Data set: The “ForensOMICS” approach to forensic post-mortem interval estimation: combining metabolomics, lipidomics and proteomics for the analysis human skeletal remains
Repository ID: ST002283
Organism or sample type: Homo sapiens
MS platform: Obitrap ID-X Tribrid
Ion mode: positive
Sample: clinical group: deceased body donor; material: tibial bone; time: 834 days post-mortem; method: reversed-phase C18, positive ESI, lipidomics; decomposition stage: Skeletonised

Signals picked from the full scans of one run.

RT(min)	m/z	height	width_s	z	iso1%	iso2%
9.26	952.8150	3.3e5	7	1	56	-
9.26	848.6978	2.4e5	7	-	-	-
9.26	651.7910	2.2e5	11	-	-	-
9.27	990.7643	5.1e5	5	1	54	-
9.27	781.6749	2.5e5	13	-	-	-
9.27	1126.8310	2.0e5	8	-	-	-
9.28	602.9449	2.1e5	17	-	-	-
9.28	519.7117	1.9e5	3	-	-	-
9.28	748.5707	1.9e5	37	-	-	-
9.29	682.6349	2.9e5	5	1	53	-
9.30	968.1674	2.0e5	10	-	-	-
9.30	484.3824	1.8e5	9	-	-	-
9.30	639.6403	3.1e5	3	-	-	-
9.30	833.7100	1.9e5	6	1	77	-
9.30	955.7582	1.9e5	8	-	-	-
9.30	443.3378	1.9e5	67	-	-	-
9.31	510.4372	9.8e5	4	-	-	-
9.31	691.6719	9.1e5	4	-	-	-
9.31	1037.7752	5.4e5	8	-	-	-
9.31	651.4563	4.7e5	4	-	-	-
9.31	950.8022	4.5e5	9	1	58	-
9.31	923.6388	4.0e5	8	2	100	-
9.31	978.8330	3.7e5	5	-	-	-
9.31	668.9840	3.6e5	7	-	-	-
9.31	1141.8222	3.0e5	10	-	-	-
9.31	487.3616	2.5e5	13	-	-	-
9.31	1082.8043	2.4e5	13	-	-	-
9.31	960.8219	2.4e5	16	-	-	-
9.31	640.6433	2.3e5	3	-	-	-
9.31	510.3663	2.3e5	10	-	-	-
9.31	994.7528	2.1e5	7	-	-	-
9.31	568.4427	1.9e5	22	-	-	-
9.31	542.4260	1.9e5	22	-	-	-
9.31	888.6135	1.9e5	7	-	-	-
9.31	730.5322	1.9e5	15	-	-	-
9.32	726.6979	2.0e5	4	-	-	-
9.33	823.6672	2.0e5	5	-	-	-
9.34	529.4623	3.6e5	4	1	48	-
9.34	1114.3545	3.3e5	3	1	83	91
9.34	692.6748	3.2e5	6	-	-	-
9.34	678.6012	2.3e5	5	-	-	-
9.34	379.3624	2.0e5	56	-	-	-
9.34	805.5735	1.9e5	9	-	-	-
9.35	574.5199	6.5e5	4	1	38	-
9.35	780.6713	5.8e5	13	-	-	-
9.35	752.6406	3.7e5	8	1	41	-
9.35	740.6776	2.0e5	3	-	-	-
9.35	758.2225	2.0e5	11	-	-	-
9.35	641.7781	1.9e5	8	3	126	-
9.36	806.6872	3.8e5	11	1	70	-
9.36	665.6563	3.0e5	6	1	48	-
9.36	514.3927	2.1e5	9	-	-	-
9.38	866.5998	2.2e5	13	-	-	-
9.41	708.6873	3.5e5	4	1	54	-
9.41	685.6108	2.6e5	4	1	53	-
9.41	745.5919	2.3e5	11	-	-	-
9.41	846.7131	2.0e5	16	-	-	-
9.42	728.7135	8.9e5	5	1	66	15
9.42	553.5926	8.5e5	5	1	44	-
9.42	624.5932	6.9e5	5	1	39	-
9.42	700.6793	6.0e5	5	1	55	-
9.42	740.6408	5.3e5	9	1	55	-
9.42	705.6374	5.1e5	5	1	50	-
9.42	683.6557	3.7e5	4	-	-	-
9.42	517.5715	3.6e5	4	1	40	-
9.42	609.5574	3.5e5	5	-	-	-
9.42	860.7202	2.9e5	6	-	-	-
9.42	778.6559	2.3e5	10	1	65	-
9.42	831.6960	1.9e5	4	-	-	-
9.42	653.6201	1.8e5	4	-	-	-
9.42	909.6222	1.8e5	27	-	-	-
9.43	582.5463	8.2e5	5	1	43	-
9.43	714.6613	4.7e5	5	1	43	-
9.43	547.5093	2.4e5	4	-	-	-
9.44	391.3430	2.1e5	19	-	-	-
9.45	771.6112	6.1e5	10	-	-	-
9.45	719.6167	4.3e5	5	1	38	-
9.45	534.5043	2.4e5	5	-	-	-
9.48	519.7122	2.6e5	17	-	-	-
9.48	860.2715	2.1e5	3	-	-	-
9.49	514.3767	2.0e5	10	-	-	-
9.52	684.6509	6.3e5	6	1	44	51
9.52	854.7438	3.1e5	11	-	-	-
9.52	596.5405	3.0e5	4	-	-	-
9.52	968.1675	2.2e5	4	-	-	-
9.52	651.4848	2.1e5	10	-	-	-
9.53	596.5982	7.3e5	5	1	38	-
9.53	666.6404	6.6e5	5	1	49	-
9.53	796.6940	5.8e5	10	-	-	-
9.53	797.6268	4.2e5	9	1	66	-
9.53	880.7588	3.8e5	9	1	46	-
9.53	658.6110	2.7e5	4	-	-	-
9.53	453.3628	2.3e5	5	-	-	-
9.53	622.5566	2.3e5	5	-	-	-
9.53	711.6982	2.3e5	6	-	-	-
9.53	641.5985	2.2e5	5	-	-	-
9.53	539.7189	2.0e5	8	-	-	-
9.53	830.7081	1.9e5	3	-	-	-
9.53	679.5858	1.8e5	4	-	-	-
9.55	798.6825	4.6e5	5	1	60	-
9.56	648.6292	7.0e5	6	1	47	-
9.57	841.7156	5.9e5	6	1	41	-
9.57	904.7589	5.2e5	12	1	63	-
9.57	638.6567	3.8e5	3	1	41	-
9.57	593.5985	3.8e5	5	1	47	-
9.57	756.6717	3.7e5	4	1	52	-
9.57	657.6020	3.6e5	7	-	-	-
9.57	882.8119	7.9e5	4	1	52	-
9.57	656.5959	4.2e5	5	-	-	-
9.57	888.7671	3.6e5	6	1	52	-
9.57	615.5327	2.2e5	5	-	-	-
9.58	567.5350	9.3e5	5	1	45	-
9.58	865.7857	6.3e5	5	1	47	-
9.58	616.6032	4.7e5	5	1	44	-
9.58	906.7738	4.6e5	11	1	64	-
9.59	576.5356	2.3e5	19	-	-	-
9.60	878.7428	2.9e5	10	-	-	-
9.60	887.7655	2.8e5	6	-	-	-
9.60	589.5170	2.5e5	5	-	-	-
9.60	637.1153	2.2e5	18	-	-	-
9.60	679.6718	1.9e5	3	-	-	-
9.60	602.4736	1.8e5	25	-	-	-
9.61	598.0861	3.6e5	6	-	-	-
9.63	670.6352	8.8e5	5	1	57	-
9.63	930.7752	6.3e5	13	1	68	-
9.63	932.7901	6.1e5	14	1	58	-
9.63	590.5876	5.6e5	4	1	33	-
9.63	784.6669	4.9e5	5	1	61	-
9.63	630.5801	4.8e5	4	1	39	-
9.63	682.6349	4.8e5	5	1	63	-
9.63	737.5987	3.4e5	5	1	72	-
9.63	902.7446	3.1e5	10	1	68	-
9.63	860.7327	2.0e5	18	-	-	-
9.63	660.6296	2.0e5	3	-	-	-
9.64	812.6977	3.6e5	5	1	59	-
9.64	636.5929	2.5e5	4	-	-	-
9.64	961.8254	2.2e5	10	-	-	-
9.65	651.7907	2.3e5	14	-	-	-
9.66	908.8280	2.6e5	4	-	-	-
9.66	866.5995	2.5e5	14	-	-	-
9.66	834.7173	2.2e5	22	-	-	-
9.66	909.7145	2.1e5	11	-	-	-
9.67	956.7915	2.6e5	9	1	85	-
9.67	928.7599	2.5e5	10	-	-	-
9.67	886.7492	2.4e5	17	-	-	-
9.67	880.7971	2.2e5	4	1	77	-
9.67	959.8096	1.8e5	14	-	-	-
9.68	808.7024	2.2e5	19	1	66	-
9.69	772.2745	4.8e5	5	1	62	53
9.69	596.5982	2.5e5	5	-	-	-
9.69	504.3680	1.9e5	7	-	-	-
9.70	698.6664	9.3e5	5	1	51	-
9.70	492.4571	2.7e5	8	-	-	-
9.70	1190.3734	2.2e5	4	-	-	-
9.70	587.5015	1.9e5	3	-	-	-
9.71	565.5196	5.2e5	5	1	40	-
9.71	562.5563	2.0e5	3	-	-	-
9.71	535.5068	1.9e5	3	-	-	-
9.71	1188.3734	1.8e5	4	1	98	-
9.72	745.5937	2.7e5	7	-	-	-
9.72	666.4682	2.1e5	7	-	-	-
9.73	824.6971	5.8e5	7	1	55	22
9.73	526.5101	4.5e5	5	1	39	-
9.73	687.6268	4.5e5	5	1	48	-
9.73	796.6661	3.7e5	7	-	-	-
9.73	710.7029	3.7e5	5	-	-	-
9.73	958.8061	2.8e5	13	-	-	-
9.73	711.7064	2.8e5	3	-	-	-
9.73	758.6661	2.4e5	10	-	-	-
9.74	786.6976	6.4e5	5	1	52	-
9.75	850.7132	3.9e5	6	1	54	-
9.75	822.6808	2.6e5	6	1	59	-
9.75	736.6431	2.0e5	5	1	61	-
9.76	367.3371	2.5e5	3	-	-	-
9.76	773.6545	2.5e5	4	1	68	-
9.76	912.7651	2.4e5	12	-	-	-
9.78	696.5921	4.5e5	6	1	42	-
9.79	908.7688	5.1e5	6	1	53	-
9.80	695.5878	5.4e5	4	-	-	-
9.80	721.6035	2.9e5	6	-	-	-
9.80	510.0340	2.4e5	5	-	-	-
9.80	409.3727	2.2e5	20	-	-	-
9.80	844.7141	2.0e5	3	-	-	-
9.82	834.6798	2.1e5	5	-	-	-
9.83	703.5655	4.6e5	5	1	63	-
9.83	727.5662	2.7e5	5	-	-	-
9.83	722.6087	2.1e5	8	-	-	-
9.83	750.5566	1.9e5	8	-	-	-
9.84	698.6087	8.5e5	6	1	52	-
9.84	749.5447	2.0e5	6	-	-	-
9.84	627.4371	1.9e5	23	-	-	-
9.87	369.3527	2.5e5	12	-	-	-
9.88	817.7157	7.4e5	6	1	53	-
9.88	654.6401	7.3e5	5	1	48	-
9.88	698.6667	5.3e5	4	-	-	-
9.88	736.7301	4.2e5	5	1	41	-
9.88	934.2902	4.0e5	2	1	51	50
9.88	686.5855	3.6e5	3	1	46	-
9.88	721.7196	3.3e5	2	-	-	-
9.88	743.5653	2.6e5	4	-	-	-
